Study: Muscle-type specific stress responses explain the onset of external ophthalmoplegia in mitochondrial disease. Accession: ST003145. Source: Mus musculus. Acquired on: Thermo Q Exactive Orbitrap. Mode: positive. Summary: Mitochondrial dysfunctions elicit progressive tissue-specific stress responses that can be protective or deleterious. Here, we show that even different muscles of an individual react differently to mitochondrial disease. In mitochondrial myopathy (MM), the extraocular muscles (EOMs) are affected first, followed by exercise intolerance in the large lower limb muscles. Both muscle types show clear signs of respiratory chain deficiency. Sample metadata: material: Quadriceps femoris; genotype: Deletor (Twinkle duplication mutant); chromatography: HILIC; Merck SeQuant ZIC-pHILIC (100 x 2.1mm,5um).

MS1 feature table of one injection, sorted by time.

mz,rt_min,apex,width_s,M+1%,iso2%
59.061,0.06,6.6e5,18,-,-
167.154,0.12,7.8e5,17,12,-
56.050,0.16,2.1e5,114,-,-
82.053,0.34,1.7e6,6,-,-
59.061,0.34,5.7e5,5,-,-
128.957,0.44,2.6e5,39,-,-
82.053,0.50,2.1e6,10,-,-
106.972,0.50,1.6e6,17,-,-
59.061,0.50,6.3e5,15,-,-
115.123,0.50,5.2e5,52,-,-
128.948,0.58,2.9e5,21,-,-
106.972,0.62,1.4e6,6,2,-
82.053,0.78,1.7e6,23,-,-
106.972,0.78,1.6e6,8,-,-
114.066,0.78,1.5e6,8,-,-
198.185,0.78,1.8e5,42,-,-
193.134,0.78,1.8e5,24,-,-
196.170,0.78,1.4e5,63,-,-
256.059,0.78,1.2e5,82,-,-
118.086,0.80,2.4e6,13,-,-
139.123,0.80,4.4e5,50,-,-
105.042,0.88,8.7e5,24,-,-
106.972,0.90,2.1e6,15,-,-
81.045,0.90,9.1e5,84,-,-
128.949,0.90,3.6e5,32,-,-
128.949,0.93,4.4e5,23,-,-
128.958,0.93,3.1e5,66,-,-
105.042,0.95,8.4e5,18,-,-
144.982,1.01,2.0e5,90,-,-
118.086,1.03,2.2e6,11,-,-
82.053,1.03,1.8e6,6,-,-
61.040,1.03,7.0e5,69,-,-
106.972,1.13,1.9e6,14,-,-
82.053,1.17,1.8e6,13,-,-
169.949,1.25,1.9e5,54,-,-
132.077,1.25,1.5e5,62,-,-
118.086,1.29,2.2e6,12,-,-
128.949,1.33,4.3e5,20,-,-
82.053,1.37,2.1e6,11,-,-
106.972,1.37,1.9e6,7,-,-
